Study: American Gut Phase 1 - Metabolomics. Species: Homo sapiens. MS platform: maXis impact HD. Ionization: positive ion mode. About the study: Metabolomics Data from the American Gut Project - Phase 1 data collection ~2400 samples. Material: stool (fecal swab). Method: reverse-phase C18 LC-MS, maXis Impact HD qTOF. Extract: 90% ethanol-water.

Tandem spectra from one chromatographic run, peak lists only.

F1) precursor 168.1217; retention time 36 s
| m/z | rel. int. |
|---|---|
| 151.097 | 100 |
| 89.059 | 29 |
| 84.960 | 11 |
| 126.949 | 5 |
| 125.987 | 4 |
| 144.961 | 4 |
| 102.971 | 3 |
| 144.992 | 3 |
| 140.980 | 3 |
| 107.087 | 3 |
| 166.046 | 3 |
| 90.062 | 3 |
| 133.087 | 3 |
| 138.901 | 3 |
| 100.050 | 2 |
| 143.993 | 2 |
| 128.882 | 2 |
| 113.945 | 2 |
| 152.099 | 2 |

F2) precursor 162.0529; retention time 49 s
| m/z | rel. int. |
|---|---|
| 162.054 | 100 |
| 134.060 | 14 |
| 116.051 | 11 |
| 144.042 | 9 |
| 148.032 | 7 |
| 134.987 | 4 |
| 89.037 | 4 |
| 139.020 | 3 |
| 141.003 | 2 |

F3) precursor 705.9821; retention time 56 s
| m/z | rel. int. |
|---|---|
| 644.011 | 100 |
| 705.987 | 20 |
| 502.958 | 11 |
| 208.016 | 8 |
| 210.061 | 8 |
| 354.959 | 7 |
| 84.960 | 7 |
| 378.867 | 7 |
| 286.929 | 6 |
| 645.021 | 6 |
| 478.078 | 6 |
| 426.957 | 6 |
| 624.410 | 6 |
| 432.927 | 5 |
| 532.492 | 5 |
| 600.927 | 5 |
| 349.021 | 5 |
| 364.850 | 5 |
| 530.912 | 5 |
| 582.018 | 5 |
| 86.099 | 5 |
| 646.003 | 5 |
| 646.816 | 5 |
| 190.934 | 5 |
| 622.029 | 4 |
| 647.013 | 4 |
| 311.936 | 4 |
| 374.954 | 4 |
| 435.976 | 4 |

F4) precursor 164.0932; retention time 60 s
| m/z | rel. int. |
|---|---|
| 120.081 | 100 |
| 149.038 | 12 |
| 119.035 | 5 |

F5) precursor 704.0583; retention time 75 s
| m/z | rel. int. |
|---|---|
| 644.006 | 100 |
| 685.965 | 14 |
| 602.028 | 11 |
| 646.017 | 11 |
| 575.856 | 11 |
| 645.787 | 10 |
| 536.982 | 9 |
| 498.995 | 8 |
| 645.007 | 7 |
| 450.066 | 7 |
| 562.030 | 7 |
| 628.281 | 7 |
| 469.986 | 6 |
| 287.023 | 6 |
| 540.194 | 6 |

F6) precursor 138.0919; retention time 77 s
| m/z | rel. int. |
|---|---|
| 138.090 | 100 |
| 96.053 | 7 |
| 120.962 | 7 |

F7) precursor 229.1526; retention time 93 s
| m/z | rel. int. |
|---|---|
| 204.967 | 100 |
| 146.971 | 60 |
| 119.945 | 55 |
| 173.916 | 45 |
| 97.969 | 41 |
| 136.938 | 41 |
| 175.151 | 41 |
| 179.973 | 41 |
| 173.078 | 40 |
| 163.938 | 36 |
| 122.096 | 29 |

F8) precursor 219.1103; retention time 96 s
| m/z | rel. int. |
|---|---|
| 217.105 | 100 |
| 219.109 | 81 |
| 213.023 | 54 |
| 196.918 | 42 |
| 183.078 | 40 |
| 176.987 | 36 |
| 156.071 | 35 |
| 194.943 | 32 |

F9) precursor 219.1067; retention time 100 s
| m/z | rel. int. |
|---|---|
| 219.110 | 100 |
| 217.107 | 74 |
| 194.919 | 32 |
| 193.069 | 25 |
| 159.012 | 21 |
| 111.043 | 20 |
| 113.963 | 20 |
| 112.989 | 19 |
| 176.908 | 18 |
| 205.059 | 18 |
| 142.969 | 16 |
| 217.082 | 15 |

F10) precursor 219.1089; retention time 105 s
| m/z | rel. int. |
|---|---|
| 217.103 | 100 |
| 194.944 | 27 |
| 130.979 | 19 |
| 184.125 | 17 |
| 134.941 | 15 |
| 167.020 | 15 |
| 193.064 | 15 |
| 160.074 | 13 |
| 214.948 | 13 |
| 168.921 | 12 |
| 189.004 | 11 |

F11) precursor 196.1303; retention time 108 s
| m/z | rel. int. |
|---|---|
| 89.059 | 100 |
| 133.084 | 26 |
| 107.067 | 8 |
| 166.944 | 8 |
| 151.090 | 7 |
| 93.071 | 6 |
| 161.049 | 5 |
| 165.977 | 5 |
| 134.085 | 5 |
| 136.931 | 5 |
| 185.007 | 4 |
| 177.109 | 4 |

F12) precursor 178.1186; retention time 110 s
| m/z | rel. int. |
|---|---|
| 178.121 | 100 |
| 119.047 | 27 |
| 90.948 | 7 |
| 130.872 | 6 |
| 150.012 | 6 |
| 103.038 | 5 |
| 161.003 | 5 |

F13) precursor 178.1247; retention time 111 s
| m/z | rel. int. |
|---|---|
| 119.047 | 100 |
| 155.972 | 47 |
| 161.056 | 25 |
| 137.036 | 20 |
| 166.981 | 19 |
| 160.082 | 18 |
| 120.053 | 17 |
| 154.942 | 16 |
| 132.003 | 16 |
| 149.013 | 14 |

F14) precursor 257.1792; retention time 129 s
| m/z | rel. int. |
|---|---|
| 239.148 | 100 |
| 89.059 | 24 |
| 133.086 | 23 |
| 177.113 | 10 |
| 240.152 | 10 |
| 151.096 | 3 |
| 241.153 | 3 |

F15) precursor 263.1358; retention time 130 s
| m/z | rel. int. |
|---|---|
| 261.130 | 100 |
| 263.138 | 37 |
| 230.069 | 2 |
| 130.115 | 2 |
| 250.057 | 2 |

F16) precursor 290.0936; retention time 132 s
| m/z | rel. int. |
|---|---|
| 290.095 | 100 |
| 189.040 | 22 |
| 197.968 | 22 |
| 232.087 | 22 |
| 240.040 | 19 |
| 231.083 | 19 |
| 189.131 | 18 |
| 228.099 | 16 |
| 229.113 | 16 |
| 255.118 | 15 |
| 283.901 | 15 |
| 177.042 | 15 |
| 260.014 | 15 |
| 234.993 | 14 |
| 277.060 | 13 |
| 210.083 | 13 |
| 233.093 | 12 |
| 239.134 | 11 |
| 215.088 | 10 |
| 273.113 | 10 |
| 91.051 | 10 |
| 258.879 | 10 |
| 263.049 | 10 |
| 226.996 | 10 |
| 273.015 | 9 |
| 273.090 | 9 |
| 288.145 | 9 |
| 152.121 | 8 |
| 259.104 | 8 |
| 165.045 | 8 |
| 264.940 | 8 |
| 130.076 | 7 |
| 248.036 | 7 |

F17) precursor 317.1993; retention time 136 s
| m/z | rel. int. |
|---|---|
| 87.044 | 100 |
| 263.149 | 86 |
| 175.096 | 61 |
| 315.117 | 17 |
| 176.100 | 16 |
| 281.173 | 12 |
| 131.069 | 12 |
| 220.126 | 10 |
| 231.086 | 10 |
| 315.143 | 10 |
| 251.038 | 9 |
| 210.084 | 9 |
| 242.095 | 9 |
| 299.173 | 9 |
| 136.075 | 9 |
| 185.053 | 8 |
| 259.116 | 8 |
| 265.155 | 8 |
| 271.159 | 8 |
| 187.097 | 8 |
| 88.047 | 8 |
| 155.176 | 7 |
| 206.081 | 7 |
| 159.039 | 7 |
| 264.144 | 7 |
| 152.070 | 7 |
| 157.087 | 7 |
| 298.154 | 7 |
| 249.871 | 6 |
| 315.189 | 6 |
| 181.034 | 6 |
| 231.894 | 6 |
| 264.166 | 6 |
| 240.059 | 5 |
| 150.062 | 5 |

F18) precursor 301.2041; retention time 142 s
| m/z | rel. int. |
|---|---|
| 283.174 | 100 |
| 133.085 | 30 |
| 89.059 | 27 |
| 284.178 | 14 |
| 177.112 | 13 |
| 239.150 | 3 |
| 285.179 | 3 |
| 195.122 | 3 |

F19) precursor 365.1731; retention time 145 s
| m/z | rel. int. |
|---|---|
| 365.178 | 100 |
| 347.170 | 54 |
| 363.160 | 15 |
| 348.169 | 13 |
| 193.004 | 7 |
| 221.104 | 6 |
| 180.960 | 6 |
| 196.783 | 6 |
| 342.028 | 6 |
| 104.050 | 6 |
| 251.079 | 6 |
| 201.129 | 5 |
| 267.086 | 5 |
| 303.151 | 5 |
| 325.077 | 5 |
| 98.986 | 4 |
| 143.003 | 4 |
| 181.085 | 4 |
| 197.082 | 4 |
| 276.019 | 4 |
| 76.020 | 4 |
| 146.059 | 4 |
| 162.091 | 4 |
| 151.071 | 4 |
| 196.097 | 4 |
| 289.118 | 4 |
| 351.183 | 4 |
| 359.111 | 4 |
| 130.973 | 4 |
| 306.106 | 4 |
| 342.163 | 4 |
| 217.103 | 3 |
| 183.075 | 3 |
| 299.779 | 3 |
| 321.129 | 3 |
| 149.046 | 3 |

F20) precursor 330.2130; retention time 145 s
| m/z | rel. int. |
|---|---|
| 103.038 | 100 |
| 265.127 | 73 |
| 103.073 | 29 |
| 275.111 | 29 |
| 311.130 | 29 |
| 191.096 | 19 |
| 235.116 | 17 |
| 328.155 | 17 |
| 312.159 | 10 |
| 147.059 | 10 |
| 266.126 | 10 |
| 156.000 | 10 |
| 312.131 | 9 |
| 269.018 | 9 |
| 308.108 | 9 |
| 195.122 | 8 |
| 96.048 | 8 |
| 192.095 | 8 |
| 133.087 | 7 |
| 228.104 | 7 |
| 328.121 | 7 |
| 325.145 | 7 |
| 165.030 | 6 |
| 209.114 | 6 |
| 330.211 | 6 |
| 101.069 | 6 |
| 105.045 | 6 |
| 200.128 | 6 |
| 189.074 | 6 |
| 325.922 | 6 |
| 259.061 | 5 |
| 265.080 | 5 |
| 134.055 | 5 |
| 239.101 | 5 |
| 314.102 | 5 |
| 87.043 | 5 |

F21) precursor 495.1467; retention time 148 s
| m/z | rel. int. |
|---|---|
| 495.144 | 100 |
| 142.935 | 12 |
| 379.115 | 11 |
| 493.230 | 11 |
| 293.080 | 11 |
| 364.191 | 10 |
| 474.095 | 10 |
| 328.027 | 9 |
| 225.081 | 8 |
| 129.133 | 8 |
| 217.029 | 8 |
| 492.274 | 8 |
| 188.113 | 7 |
| 239.826 | 7 |
| 343.118 | 7 |
| 347.091 | 7 |
| 225.161 | 7 |
| 322.158 | 7 |
| 429.057 | 7 |
| 481.324 | 7 |
| 182.085 | 7 |
| 322.990 | 7 |
| 347.168 | 7 |
| 357.684 | 7 |
| 493.282 | 7 |
| 313.154 | 6 |
| 365.197 | 6 |
| 434.150 | 6 |
| 436.099 | 6 |
| 492.134 | 6 |
| 291.940 | 6 |
| 313.075 | 6 |
| 315.126 | 6 |
| 401.123 | 6 |
| 452.059 | 6 |
| 239.088 | 6 |

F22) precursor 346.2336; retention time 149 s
| m/z | rel. int. |
|---|---|
| 327.201 | 100 |
| 89.059 | 44 |
| 133.085 | 42 |
| 328.204 | 27 |
| 177.111 | 18 |
| 344.228 | 7 |
| 329.207 | 5 |
| 221.139 | 4 |
| 134.089 | 4 |
| 90.063 | 4 |
| 239.149 | 3 |
| 283.174 | 3 |
| 178.116 | 3 |

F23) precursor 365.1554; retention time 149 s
| m/z | rel. int. |
|---|---|
| 365.156 | 100 |
| 363.159 | 32 |
| 182.088 | 7 |
| 161.063 | 6 |
| 247.114 | 5 |
| 119.088 | 5 |
| 183.089 | 5 |
| 159.112 | 5 |
| 167.060 | 5 |
| 334.157 | 4 |
| 207.097 | 4 |
| 254.046 | 4 |
| 284.271 | 4 |
| 347.167 | 4 |
| 206.068 | 4 |
| 297.801 | 4 |
| 319.146 | 4 |
| 322.968 | 4 |
| 278.079 | 4 |
| 259.071 | 3 |
| 163.024 | 3 |
| 293.125 | 3 |
| 321.125 | 3 |
| 146.039 | 3 |
| 275.118 | 3 |
| 307.161 | 3 |
| 202.114 | 3 |
| 236.953 | 3 |
| 265.074 | 3 |
| 266.076 | 3 |
| 251.069 | 2 |
| 253.829 | 2 |
| 159.031 | 2 |
| 277.085 | 2 |
| 348.156 | 2 |
| 224.064 | 2 |

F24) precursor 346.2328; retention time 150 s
| m/z | rel. int. |
|---|---|
| 327.201 | 100 |
| 89.059 | 43 |
| 133.085 | 39 |
| 328.204 | 28 |
| 177.112 | 18 |
| 344.227 | 6 |
| 329.207 | 5 |
| 134.089 | 4 |
| 221.137 | 4 |
| 90.063 | 3 |
| 283.174 | 3 |
| 178.115 | 3 |
| 239.150 | 2 |

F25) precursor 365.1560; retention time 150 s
| m/z | rel. int. |
|---|---|
| 363.162 | 100 |
| 365.158 | 43 |
| 305.158 | 10 |
| 306.163 | 5 |

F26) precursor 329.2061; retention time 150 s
| m/z | rel. int. |
|---|---|
| 89.060 | 100 |
| 327.201 | 99 |
| 133.085 | 88 |
| 177.111 | 40 |
| 134.088 | 10 |
| 221.138 | 8 |
| 283.174 | 8 |
| 239.150 | 8 |
| 90.063 | 5 |
| 329.205 | 3 |
| 240.154 | 3 |
| 87.043 | 3 |
| 195.121 | 3 |
| 178.113 | 3 |

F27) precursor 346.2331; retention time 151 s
| m/z | rel. int. |
|---|---|
| 327.201 | 100 |
| 133.085 | 36 |
| 89.059 | 30 |
| 328.204 | 22 |
| 177.112 | 15 |
| 344.226 | 6 |
| 221.138 | 5 |
| 329.207 | 4 |
| 283.174 | 4 |
| 239.147 | 4 |
| 134.089 | 4 |
| 178.115 | 2 |
| 90.063 | 2 |

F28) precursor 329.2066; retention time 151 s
| m/z | rel. int. |
|---|---|
| 89.060 | 100 |
| 133.085 | 94 |
| 327.201 | 92 |
| 177.112 | 35 |
| 221.139 | 8 |
| 283.173 | 8 |
| 239.148 | 7 |
| 134.089 | 7 |
| 90.062 | 7 |
| 87.045 | 5 |
| 178.114 | 5 |
| 151.097 | 3 |
| 240.154 | 2 |
| 329.208 | 2 |
| 91.067 | 2 |

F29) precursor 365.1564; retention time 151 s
| m/z | rel. int. |
|---|---|
| 363.162 | 100 |
| 305.156 | 15 |
| 365.161 | 13 |
| 306.162 | 3 |

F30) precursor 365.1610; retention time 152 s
| m/z | rel. int. |
|---|---|
| 363.162 | 100 |
| 305.156 | 12 |
| 365.162 | 8 |
| 306.160 | 2 |

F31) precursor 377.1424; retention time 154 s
| m/z | rel. int. |
|---|---|
| 377.140 | 100 |
| 319.138 | 15 |
| 375.154 | 4 |
| 331.145 | 4 |
| 375.239 | 3 |
| 130.014 | 3 |
| 227.076 | 3 |
| 337.129 | 3 |
| 227.202 | 3 |
| 316.124 | 3 |
| 155.088 | 2 |
| 202.103 | 2 |
| 262.282 | 2 |
| 314.358 | 2 |
| 81.066 | 2 |
| 87.046 | 2 |
| 256.094 | 2 |
| 211.057 | 2 |
| 164.063 | 2 |
| 223.059 | 2 |
| 311.157 | 2 |
| 256.138 | 2 |
| 277.077 | 2 |
| 84.083 | 2 |
| 255.195 | 2 |
| 117.073 | 2 |
| 207.048 | 2 |
| 212.088 | 2 |
| 235.117 | 2 |
| 176.069 | 2 |
| 223.132 | 2 |
| 240.157 | 2 |
| 332.153 | 2 |
| 175.097 | 2 |
| 223.095 | 2 |
| 207.123 | 1 |

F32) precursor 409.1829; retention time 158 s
| m/z | rel. int. |
|---|---|
| 409.184 | 100 |
| 407.187 | 51 |
| 349.183 | 7 |
| 350.192 | 2 |
| 331.235 | 1 |
| 259.711 | 1 |
| 373.053 | 1 |
| 102.050 | 1 |
| 207.048 | 1 |
| 267.137 | 1 |

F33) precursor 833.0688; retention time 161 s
| m/z | rel. int. |
|---|---|
| 293.012 | 100 |
| 294.016 | 16 |
| 295.010 | 13 |
| 563.036 | 12 |
| 565.040 | 3 |
| 564.037 | 3 |
| 311.024 | 3 |

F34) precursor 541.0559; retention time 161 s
| m/z | rel. int. |
|---|---|
| 271.032 | 100 |
| 156.010 | 45 |
| 272.034 | 11 |
| 116.026 | 6 |
| 157.014 | 6 |
| 273.030 | 5 |
| 108.043 | 5 |
| 158.010 | 3 |

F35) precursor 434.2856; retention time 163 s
| m/z | rel. int. |
|---|---|
| 415.253 | 100 |
| 89.059 | 47 |
| 133.085 | 44 |
| 432.280 | 30 |
| 416.257 | 22 |
| 177.112 | 19 |
| 221.139 | 6 |
| 417.259 | 5 |
| 327.202 | 4 |
| 90.063 | 3 |
| 134.090 | 3 |
| 371.227 | 2 |
| 87.043 | 2 |

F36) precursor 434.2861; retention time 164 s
| m/z | rel. int. |
|---|---|
| 415.254 | 100 |
| 133.086 | 38 |
| 432.280 | 34 |
| 89.059 | 34 |
| 416.257 | 23 |
| 177.111 | 19 |
| 221.138 | 7 |
| 417.259 | 5 |
| 327.201 | 3 |
| 371.228 | 3 |
| 134.088 | 3 |
| 265.164 | 3 |
| 434.286 | 2 |

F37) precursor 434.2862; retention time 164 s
| m/z | rel. int. |
|---|---|
| 415.254 | 100 |
| 133.086 | 40 |
| 432.280 | 35 |
| 89.059 | 34 |
| 416.257 | 23 |
| 177.111 | 19 |
| 221.138 | 7 |
| 417.259 | 5 |
| 371.228 | 3 |
| 327.201 | 3 |
| 265.164 | 3 |
| 134.089 | 3 |
| 178.116 | 2 |

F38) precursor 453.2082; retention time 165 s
| m/z | rel. int. |
|---|---|
| 453.210 | 100 |
| 451.215 | 74 |
| 393.206 | 13 |
| 451.160 | 3 |
| 116.066 | 3 |
| 451.128 | 2 |
| 309.137 | 2 |

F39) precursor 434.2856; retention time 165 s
| m/z | rel. int. |
|---|---|
| 415.253 | 100 |
| 133.085 | 37 |
| 432.280 | 33 |
| 89.059 | 32 |
| 416.256 | 23 |
| 177.112 | 21 |
| 221.137 | 6 |
| 417.259 | 5 |
| 371.227 | 4 |
| 265.164 | 3 |
| 327.199 | 3 |
| 134.089 | 3 |

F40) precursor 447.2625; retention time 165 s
| m/z | rel. int. |
|---|---|
| 429.232 | 100 |
| 103.039 | 43 |
| 430.236 | 26 |
| 133.086 | 25 |
| 89.058 | 22 |
| 177.112 | 15 |
| 447.265 | 9 |
| 87.043 | 9 |
| 235.115 | 7 |
| 131.069 | 5 |
| 393.211 | 5 |
| 191.090 | 5 |
| 175.099 | 5 |
| 147.064 | 5 |
| 411.223 | 4 |
| 383.233 | 4 |
| 279.145 | 4 |
| 431.238 | 3 |
| 323.170 | 3 |
| 385.204 | 3 |
| 221.139 | 3 |
| 163.097 | 2 |
| 384.228 | 2 |
| 207.126 | 2 |
